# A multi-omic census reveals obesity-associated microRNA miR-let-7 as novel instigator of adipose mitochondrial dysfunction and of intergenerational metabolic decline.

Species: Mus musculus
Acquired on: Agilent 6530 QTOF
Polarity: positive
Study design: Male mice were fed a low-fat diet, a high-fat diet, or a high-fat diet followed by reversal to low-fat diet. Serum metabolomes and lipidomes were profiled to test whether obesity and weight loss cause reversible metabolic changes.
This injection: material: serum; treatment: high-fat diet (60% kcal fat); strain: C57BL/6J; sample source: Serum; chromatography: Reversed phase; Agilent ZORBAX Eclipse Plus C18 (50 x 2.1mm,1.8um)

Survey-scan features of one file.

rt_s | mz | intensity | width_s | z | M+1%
459 | 229.271 | 7.5e2 | 9 | - | -
459 | 242.924 | 6.8e2 | 6 | - | -
460 | 923.005 | 1.2e3 | 7 | - | -
460 | 257.302 | 9.1e2 | 3 | - | -
460 | 844.522 | 1.1e3 | 5 | - | -
460 | 261.131 | 1.0e3 | 10 | - | -
460 | 430.913 | 8.9e2 | 3 | - | -
460 | 124.086 | 8.4e2 | 4 | - | -
460 | 459.269 | 7.0e2 | 3 | - | -
461 | 800.490 | 1.1e3 | 4 | 1 | 53
461 | 385.292 | 8.5e2 | 11 | - | -
461 | 448.347 | 7.5e2 | 4 | - | -
461 | 424.362 | 6.8e2 | 7 | - | -
461 | 271.156 | 7.3e2 | 2 | - | -
461 | 756.460 | 1.2e3 | 5 | - | -
462 | 399.214 | 1.3e3 | 4 | - | -
462 | 342.368 | 1.2e3 | 3 | - | -
462 | 261.128 | 1.1e3 | 2 | - | -
462 | 501.164 | 1.0e3 | 15 | - | -
462 | 455.298 | 9.0e2 | 3 | - | -
462 | 712.439 | 7.9e2 | 5 | 1 | 52
463 | 273.168 | 6.9e2 | 4 | - | -
463 | 103.133 | 7.7e2 | 4 | - | -
464 | 362.924 | 7.2e2 | 7 | - | -
464 | 261.134 | 1.0e3 | 3 | - | -
464 | 383.201 | 9.7e2 | 3 | - | -
464 | 916.415 | 1.7e3 | 7 | - | -
464 | 114.066 | 1.1e3 | 8 | - | -
465 | 915.415 | 3.5e3 | 3 | 1 | 47
465 | 145.079 | 1.3e3 | 3 | - | -
465 | 257.301 | 8.6e2 | 2 | - | -
465 | 522.594 | 8.2e2 | 8 | - | -
465 | 340.359 | 1.7e3 | 19 | - | -
466 | 121.170 | 1.0e3 | 15 | - | -
466 | 485.195 | 1.3e3 | 8 | - | -
466 | 147.984 | 9.2e2 | 11 | - | -
466 | 294.937 | 7.5e2 | 8 | - | -
467 | 226.952 | 2.7e3 | 43 | - | -
467 | 422.329 | 1.6e3 | 3 | - | -
467 | 294.943 | 6.8e2 | 8 | - | -
467 | 130.159 | 3.8e3 | 68 | - | -
467 | 122.090 | 1.1e3 | 4 | - | -
468 | 455.302 | 9.7e2 | 9 | - | -
468 | 430.915 | 1.0e3 | 20 | - | -
468 | 178.123 | 8.3e2 | 14 | - | -
468 | 128.152 | 7.8e2 | 4 | - | -
468 | 216.924 | 7.4e2 | 5 | - | -
468 | 251.049 | 3.9e3 | 2 | - | -
468 | 434.334 | 2.1e3 | 15 | 1 | 24
468 | 342.374 | 1.6e3 | 16 | - | -
468 | 363.169 | 8.3e2 | 2 | - | -
468 | 147.981 | 6.9e2 | 2 | - | -
468 | 263.076 | 6.8e2 | 2 | - | -
469 | 352.339 | 8.6e2 | 11 | - | -
469 | 145.984 | 1.7e3 | 21 | - | -
469 | 217.107 | 1.4e3 | 5 | - | -
469 | 145.111 | 7.6e2 | 4 | - | -
470 | 121.140 | 1.7e3 | 8 | - | -
470 | 182.190 | 1.1e3 | 16 | - | -
470 | 103.132 | 1.1e3 | 12 | - | -
470 | 422.325 | 1.5e3 | 13 | - | -
470 | 471.274 | 7.3e2 | 3 | - | -
471 | 766.532 | 9.4e2 | 5 | - | -
471 | 556.441 | 1.1e3 | 6 | - | -
471 | 473.344 | 1.0e3 | 1 | - | -
471 | 498.901 | 7.1e2 | 11 | - | -
471 | 480.233 | 1.0e3 | 10 | - | -
471 | 405.297 | 8.1e2 | 13 | - | -
471 | 368.427 | 7.9e2 | 5 | - | -
471 | 776.569 | 7.7e2 | 3 | - | -
472 | 424.364 | 2.7e3 | 6 | - | -
472 | 429.318 | 2.1e3 | 7 | - | -
472 | 722.510 | 9.2e2 | 2 | - | -
472 | 151.098 | 7.8e2 | 4 | - | -
472 | 261.131 | 1.1e3 | 8 | - | -
472 | 257.302 | 1.0e3 | 6 | - | -
472 | 336.315 | 9.6e2 | 2 | - | -
472 | 114.069 | 9.1e2 | 9 | - | -
472 | 663.448 | 7.9e2 | 7 | - | -
472 | 124.086 | 7.3e2 | 15 | - | -
473 | 513.416 | 7.1e2 | 5 | - | -
473 | 380.338 | 2.7e3 | 5 | 1 | 29
473 | 732.549 | 1.4e3 | 3 | 1 | 40
473 | 517.365 | 7.5e2 | 4 | - | -
473 | 420.215 | 4.0e3 | 2 | - | -
473 | 659.478 | 7.5e2 | 8 | - | -
473 | 107.969 | 6.8e2 | 4 | - | -
474 | 385.293 | 2.7e3 | 6 | - | -
474 | 468.395 | 1.9e3 | 6 | - | -
474 | 145.077 | 1.1e3 | 2 | - | -
474 | 391.282 | 9.9e2 | 17 | - | -
474 | 436.190 | 9.8e2 | 3 | - | -
474 | 257.305 | 7.4e2 | 7 | - | -
474 | 263.076 | 7.3e2 | 3 | - | -
474 | 944.986 | 6.9e2 | 4 | - | -
474 | 430.320 | 6.8e2 | 4 | - | -
474 | 294.935 | 6.8e2 | 4 | - | -
474 | 688.521 | 1.9e3 | 3 | 1 | 39
474 | 722.501 | 1.0e3 | 7 | - | -
474 | 362.927 | 9.2e2 | 10 | - | -
475 | 122.093 | 1.6e3 | 17 | - | -
475 | 341.266 | 1.5e3 | 3 | - | -
475 | 693.471 | 8.0e2 | 3 | - | -
475 | 368.424 | 7.5e2 | 2 | - | -
475 | 135.003 | 7.2e2 | 15 | - | -
475 | 341.270 | 1.7e3 | 5 | - | -
475 | 261.136 | 9.0e2 | 4 | - | -
475 | 644.495 | 3.0e3 | 3 | 1 | 43
475 | 649.458 | 9.1e2 | 3 | - | -
475 | 145.110 | 7.0e2 | 3 | - | -
476 | 340.357 | 1.8e3 | 7 | 1 | 31
476 | 923.007 | 1.5e3 | 6 | - | -
476 | 430.913 | 8.8e2 | 4 | - | -
476 | 273.224 | 1.8e3 | 3 | - | -
476 | 150.025 | 9.3e2 | 4 | - | -
476 | 459.282 | 8.7e2 | 8 | - | -
476 | 600.469 | 3.5e3 | 3 | 1 | 39
477 | 101.079 | 3.5e3 | 10 | - | -
477 | 605.425 | 1.2e3 | 3 | - | -
477 | 880.465 | 6.7e2 | 3 | - | -
477 | 355.283 | 8.4e2 | 8 | - | -
477 | 107.967 | 7.1e2 | 11 | - | -
477 | 228.269 | 3.7e3 | 68 | - | -
477 | 121.137 | 1.7e3 | 3 | - | -
478 | 327.382 | 3.3e3 | 54 | - | -
478 | 261.132 | 9.7e2 | 4 | - | -
478 | 256.300 | 3.9e3 | 44 | - | -
478 | 273.170 | 6.7e2 | 2 | - | -
478 | 405.285 | 1.3e3 | 3 | - | -
478 | 517.374 | 1.1e3 | 3 | - | -
478 | 127.111 | 9.9e2 | 3 | - | -
478 | 360.342 | 7.1e2 | 23 | - | -
479 | 427.248 | 2.2e3 | 3 | 1 | 35
479 | 294.182 | 9.7e2 | 8 | - | -
479 | 533.349 | 7.0e2 | 3 | - | -
479 | 471.273 | 7.0e2 | 4 | - | -
479 | 121.140 | 2.1e3 | 15 | - | -
479 | 473.341 | 1.9e3 | 3 | - | -
479 | 790.427 | 8.8e2 | 4 | - | -
479 | 352.339 | 8.1e2 | 6 | - | -
480 | 663.458 | 9.6e2 | 5 | - | -
480 | 297.241 | 8.8e2 | 2 | - | -
480 | 489.316 | 8.3e2 | 3 | - | -
480 | 615.454 | 7.0e2 | 1 | 1 | 62
480 | 429.318 | 3.3e3 | 3 | 1 | 25
480 | 401.266 | 2.0e3 | 3 | - | -
480 | 151.097 | 7.1e2 | 4 | - | -
480 | 143.033 | 3.5e3 | 89 | - | -
480 | 357.242 | 2.9e3 | 2 | - | -
480 | 943.991 | 2.2e3 | 106 | - | -
480 | 445.293 | 1.5e3 | 3 | - | -
480 | 417.299 | 1.4e3 | 22 | - | -
480 | 407.334 | 1.1e3 | 3 | - | -
480 | 195.123 | 1.0e3 | 7 | - | -
481 | 57.071 | 1.6e3 | 7 | - | -
481 | 364.319 | 1.4e3 | 3 | - | -
481 | 659.478 | 1.1e3 | 3 | 2 | 42
481 | 394.354 | 1.0e3 | 2 | - | -
481 | 766.530 | 1.0e3 | 14 | - | -
481 | 448.350 | 8.6e2 | 7 | - | -
481 | 607.266 | 8.4e2 | 2 | - | -
481 | 746.406 | 8.1e2 | 5 | - | -
481 | 496.338 | 6.8e2 | 4 | - | -
481 | 434.334 | 3.1e3 | 8 | - | -
481 | 276.168 | 1.9e3 | 13 | - | -
481 | 350.328 | 1.5e3 | 4 | - | -
481 | 184.986 | 1.4e3 | 13 | - | -
481 | 391.285 | 1.3e3 | 6 | - | -
481 | 834.458 | 8.6e2 | 5 | - | -
481 | 438.377 | 8.0e2 | 9 | - | -
481 | 130.159 | 1.5e3 | 2 | - | -
481 | 678.470 | 9.5e2 | 4 | - | -
481 | 634.453 | 8.8e2 | 20 | - | -
482 | 447.347 | 2.7e3 | 13 | - | -
482 | 158.154 | 2.6e3 | 2 | - | -
482 | 114.067 | 1.6e3 | 11 | - | -
482 | 485.193 | 1.3e3 | 11 | - | -
482 | 663.450 | 1.1e3 | 5 | 1 | 64
482 | 167.035 | 9.3e2 | 7 | - | -
482 | 186.981 | 8.1e2 | 6 | - | -
482 | 526.423 | 6.7e2 | 8 | - | -
482 | 480.236 | 1.6e3 | 11 | - | -
482 | 678.480 | 1.3e3 | 10 | - | -
482 | 722.506 | 1.1e3 | 14 | - | -
482 | 593.445 | 6.9e2 | 8 | 2 | 46
482 | 352.334 | 7.6e2 | 7 | - | -
482 | 861.619 | 7.4e2 | 3 | - | -
482 | 894.488 | 7.3e2 | 12 | - | -
483 | 150.027 | 1.6e3 | 6 | - | -
483 | 923.013 | 1.2e3 | 15 | - | -
483 | 485.188 | 1.1e3 | 2 | - | -
483 | 615.453 | 8.6e2 | 4 | - | -
483 | 443.305 | 1.8e3 | 2 | - | -
483 | 429.310 | 1.4e3 | 2 | - | -
483 | 391.283 | 1.1e3 | 10 | - | -
483 | 114.070 | 9.0e2 | 3 | - | -
485 | 121.170 | 1.0e3 | 7 | - | -
485 | 64.082 | 1.0e3 | 3 | - | -
485 | 448.345 | 8.1e2 | 4 | - | -
485 | 471.270 | 6.9e2 | 1 | - | -
